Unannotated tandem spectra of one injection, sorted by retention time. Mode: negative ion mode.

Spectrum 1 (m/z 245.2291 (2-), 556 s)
106.029, int 2
107.036, int 5
122.023, int 5
123.054, int 2
124.438, int 2
137.034, int 100
138.041, int 11
150.018, int 4
153.051, int 43
154.070, int 6
155.075, int 2
178.024, int 4
201.147, int 7
202.153, int 12
227.148, int 2

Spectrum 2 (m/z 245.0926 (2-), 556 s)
106.028, int 2
107.036, int 4
122.024, int 6
137.034, int 100
138.041, int 11
150.019, int 4
153.051, int 47
154.069, int 7
178.025, int 5
201.147, int 7
202.154, int 14
227.150, int 3

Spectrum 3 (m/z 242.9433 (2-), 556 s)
118.965, int 4
122.023, int 7
137.034, int 100
138.041, int 9
146.960, int 69
150.019, int 4
152.045, int 5
153.051, int 42
154.069, int 6
174.955, int 99
178.025, int 4
199.134, int 7
200.141, int 14
221.355, int 2
225.137, int 3

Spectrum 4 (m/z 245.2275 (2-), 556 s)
107.036, int 4
122.023, int 7
123.053, int 2
137.034, int 100
138.040, int 12
150.019, int 3
153.051, int 33
154.056, int 2
154.069, int 6
155.075, int 2
178.024, int 4
198.159, int 2
201.148, int 5
202.154, int 13
226.143, int 2
227.149, int 3

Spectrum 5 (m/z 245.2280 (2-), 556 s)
107.036, int 6
122.024, int 8
123.054, int 2
137.034, int 100
138.040, int 8
150.019, int 4
153.051, int 44
154.069, int 6
155.075, int 3
178.025, int 3
201.147, int 6
202.154, int 13
226.143, int 2
227.148, int 2

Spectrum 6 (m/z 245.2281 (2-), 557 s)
96.704, int 2
106.028, int 3
107.037, int 4
122.023, int 5
135.947, int 2
137.034, int 100
138.041, int 11
144.102, int 2
150.018, int 5
153.051, int 42
154.069, int 8
157.084, int 2
201.147, int 5
202.153, int 11
223.499, int 2
226.143, int 3
227.150, int 2

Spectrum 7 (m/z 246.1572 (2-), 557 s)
108.040, int 4
122.024, int 7
123.027, int 6
137.034, int 88
138.038, int 100
139.043, int 11
153.052, int 37
154.055, int 36
154.068, int 6
155.073, int 8
199.163, int 4
202.151, int 12
203.158, int 23
228.152, int 5

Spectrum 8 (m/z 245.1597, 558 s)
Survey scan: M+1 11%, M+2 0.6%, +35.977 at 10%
106.028, int 1
107.037, int 1
117.861, int 1
122.023, int 1
137.034, int 24
138.041, int 2
150.019, int 1
153.051, int 10
154.069, int 1
178.025, int 1
201.148, int 1
202.154, int 3
245.160, int 100

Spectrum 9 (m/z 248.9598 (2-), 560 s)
51.704, int 2
59.204, int 2
62.472, int 2
76.050, int 2
78.957, int 2
80.840, int 2
99.623, int 2
112.984, int 100
116.032, int 2
136.930, int 3
159.219, int 2
180.921, int 4
180.973, int 2
196.980, int 2
251.123, int 2

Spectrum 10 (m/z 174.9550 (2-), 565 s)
54.645, int 1
116.927, int 2
118.965, int 20
146.960, int 100
174.955, int 10

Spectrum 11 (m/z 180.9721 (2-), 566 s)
60.948, int 2
68.673, int 2
75.175, int 2
77.663, int 1
92.992, int 36
112.984, int 77
114.839, int 2
136.982, int 100
157.871, int 2
166.082, int 2
180.973, int 21

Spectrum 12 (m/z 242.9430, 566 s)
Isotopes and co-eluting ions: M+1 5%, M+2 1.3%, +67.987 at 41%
87.124, int 2
116.927, int 1
118.965, int 8
146.960, int 72
174.955, int 100

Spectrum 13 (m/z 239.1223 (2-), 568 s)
71.068, int 1
92.025, int 1
106.028, int 1
107.036, int 2
122.023, int 2
122.047, int 1
137.034, int 38
146.047, int 1
150.019, int 1
151.050, int 3
152.045, int 21
159.089, int 1
164.058, int 1
178.025, int 2
192.121, int 1
196.116, int 12
221.111, int 2
239.122, int 100

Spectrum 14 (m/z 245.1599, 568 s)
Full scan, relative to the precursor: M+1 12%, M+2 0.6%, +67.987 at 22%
55.977, int 1
83.993, int 1
122.013, int 1
122.023, int 2
123.025, int 1
137.034, int 27
138.040, int 2
138.865, int 1
152.095, int 1
153.051, int 10
154.069, int 2
185.061, int 1
186.225, int 1
201.147, int 2
202.153, int 4
245.160, int 100

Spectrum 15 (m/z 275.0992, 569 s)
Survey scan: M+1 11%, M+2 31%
137.034, int 11
152.045, int 8
196.116, int 5
220.239, int 1
239.122, int 100

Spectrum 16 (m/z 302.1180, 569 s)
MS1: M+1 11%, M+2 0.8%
61.987, int 100
220.833, int 2
279.347, int 2
287.241, int 2

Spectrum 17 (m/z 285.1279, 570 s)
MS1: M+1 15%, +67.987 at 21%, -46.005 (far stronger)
74.002, int 16
79.956, int 19
93.638, int 17
155.206, int 17
161.727, int 16
239.122, int 100
273.688, int 16

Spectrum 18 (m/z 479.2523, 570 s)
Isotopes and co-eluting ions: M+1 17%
101.991, int 3
137.034, int 8
152.045, int 5
187.084, int 4
196.116, int 6
239.122, int 100
354.048, int 4

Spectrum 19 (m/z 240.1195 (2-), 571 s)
71.068, int 7
106.028, int 4
107.037, int 4
108.040, int 5
122.023, int 5
123.027, int 6
137.034, int 96
138.038, int 100
151.022, int 4
151.050, int 6
152.044, int 51
153.049, int 65
165.060, int 3
179.028, int 4
193.124, int 4
196.116, int 10
197.120, int 67
222.115, int 11

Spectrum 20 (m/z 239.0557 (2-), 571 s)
71.068, int 4
106.029, int 4
107.036, int 5
122.024, int 8
122.047, int 2
137.034, int 100
146.047, int 2
150.018, int 4
151.050, int 8
152.045, int 64
164.058, int 4
178.025, int 5
192.121, int 3
196.116, int 39
221.112, int 5

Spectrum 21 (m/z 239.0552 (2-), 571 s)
71.068, int 4
92.025, int 2
106.028, int 3
107.036, int 5
122.023, int 8
122.047, int 2
137.034, int 100
146.047, int 2
150.018, int 4
151.050, int 7
152.045, int 57
164.057, int 2
178.025, int 4
192.121, int 2
196.116, int 33
220.151, int 1
221.111, int 6

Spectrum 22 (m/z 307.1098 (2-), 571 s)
62.751, int 2
63.153, int 2
101.885, int 2
115.177, int 2
137.034, int 12
152.045, int 10
196.117, int 4
201.416, int 2
221.502, int 2
239.122, int 100
262.174, int 2

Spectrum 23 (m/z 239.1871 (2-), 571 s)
71.068, int 4
92.025, int 2
106.028, int 2
107.036, int 5
122.023, int 7
122.047, int 2
127.871, int 2
137.034, int 100
146.047, int 2
150.019, int 4
151.050, int 7
152.045, int 63
164.058, int 4
178.025, int 2
192.121, int 2
196.116, int 39
221.111, int 5

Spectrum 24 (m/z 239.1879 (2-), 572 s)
71.068, int 4
106.029, int 3
107.036, int 4
114.502, int 1
122.023, int 6
137.034, int 100
150.019, int 4
151.050, int 7
152.045, int 56
164.058, int 3
166.072, int 2
178.024, int 3
192.120, int 2
196.116, int 33
221.111, int 6

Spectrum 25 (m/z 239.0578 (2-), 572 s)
71.068, int 3
92.025, int 2
106.028, int 3
107.036, int 5
122.023, int 8
122.047, int 2
137.034, int 100
146.048, int 2
150.018, int 4
151.050, int 10
152.045, int 64
164.058, int 3
178.024, int 4
192.121, int 3
196.116, int 39
221.112, int 6

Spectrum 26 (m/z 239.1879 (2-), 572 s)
71.068, int 5
92.025, int 2
106.028, int 4
107.036, int 5
122.023, int 6
122.047, int 2
136.027, int 2
137.034, int 100
137.200, int 2
146.048, int 2
150.019, int 4
151.050, int 8
152.045, int 59
159.088, int 2
164.058, int 4
178.024, int 3
192.122, int 2
196.116, int 31
221.111, int 7

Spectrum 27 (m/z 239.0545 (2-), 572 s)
71.068, int 3
106.028, int 4
107.036, int 4
122.023, int 6
122.047, int 2
137.034, int 100
146.047, int 2
150.018, int 4
151.050, int 9
152.045, int 64
164.058, int 5
178.024, int 4
181.105, int 2
192.120, int 3
196.116, int 39
221.112, int 5

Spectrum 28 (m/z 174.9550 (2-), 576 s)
54.642, int 1
54.645, int 1
116.927, int 2
118.965, int 21
146.960, int 100
174.955, int 10

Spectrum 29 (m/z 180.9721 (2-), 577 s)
50.974, int 1
57.109, int 2
65.363, int 2
76.853, int 1
86.000, int 1
87.752, int 2
92.849, int 1
92.992, int 36
99.762, int 2
110.375, int 1
112.984, int 77
126.068, int 2
136.982, int 100
155.955, int 1
180.973, int 21
194.394, int 2

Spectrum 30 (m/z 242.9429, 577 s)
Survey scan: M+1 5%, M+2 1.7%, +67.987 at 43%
60.078, int 1
117.075, int 1
118.964, int 5
146.960, int 69
174.955, int 100

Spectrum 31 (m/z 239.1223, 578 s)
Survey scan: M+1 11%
56.944, int 1
57.086, int 1
71.068, int 2
107.037, int 1
122.023, int 2
137.034, int 32
151.050, int 3
152.045, int 19
153.859, int 1
154.985, int 1
192.121, int 1
195.138, int 3
196.116, int 10
218.224, int 1
221.113, int 2
239.122, int 100

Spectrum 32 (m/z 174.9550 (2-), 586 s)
54.644, int 1
116.927, int 2
118.965, int 23
146.960, int 100
174.955, int 11

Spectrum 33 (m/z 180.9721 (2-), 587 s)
66.996, int 1
78.978, int 1
90.408, int 1
92.992, int 34
112.984, int 76
124.016, int 9
124.025, int 2
136.982, int 100
165.913, int 1
180.973, int 22
183.985, int 2
192.991, int 2

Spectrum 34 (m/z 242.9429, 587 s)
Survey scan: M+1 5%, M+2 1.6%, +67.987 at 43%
58.957, int 1
75.914, int 1
113.919, int 1
118.965, int 7
146.960, int 71
150.017, int 2
155.144, int 2
174.955, int 100

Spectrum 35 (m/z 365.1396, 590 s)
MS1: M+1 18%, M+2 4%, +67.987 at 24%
81.088, int 1
155.098, int 2
169.069, int 1
183.011, int 5
289.244, int 1
292.756, int 1
297.152, int 100
356.761, int 1
365.141, int 4

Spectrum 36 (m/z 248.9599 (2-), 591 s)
53.127, int 2
55.349, int 2
66.039, int 2
72.773, int 2
87.618, int 3
90.849, int 2
91.341, int 2
112.984, int 100
180.922, int 5
185.038, int 2
186.163, int 2
220.922, int 3
224.983, int 2

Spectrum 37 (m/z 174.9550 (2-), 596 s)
54.646, int 1
116.927, int 3
118.965, int 23
146.960, int 100
174.955, int 10

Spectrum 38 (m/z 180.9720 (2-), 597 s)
51.524, int 1
56.581, int 1
57.109, int 2
65.363, int 2
76.853, int 2
84.144, int 1
87.549, int 1
92.992, int 32
112.984, int 73
136.982, int 100
174.247, int 2
180.972, int 22

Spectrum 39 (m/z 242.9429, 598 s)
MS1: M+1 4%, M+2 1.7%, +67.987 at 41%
118.965, int 4
146.960, int 61
174.955, int 100
188.773, int 1
239.952, int 1

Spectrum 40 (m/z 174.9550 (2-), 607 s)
54.643, int 1
54.646, int 1
116.927, int 2
118.965, int 20
146.960, int 100
174.955, int 10

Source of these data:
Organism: Homo sapiens
Mass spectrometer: Thermo Q Exactive HF hybrid Orbitrap
Preparation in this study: Stool homogenized in methanol with deuterated SCFA internal standards, derivatized, reversed-phase C18 (BEH, 1.7 um) LC, Q Exactive HF negative mode targeted PRM, quantified against a null-matrix standard curve.
Time: infancy
Material: stool
Clinical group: no peanut allergy
Method: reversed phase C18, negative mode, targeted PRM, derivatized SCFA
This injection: chromatography: Reversed phase; Acquity BEH C18 (150 x 2mm, 1.7um)
Title: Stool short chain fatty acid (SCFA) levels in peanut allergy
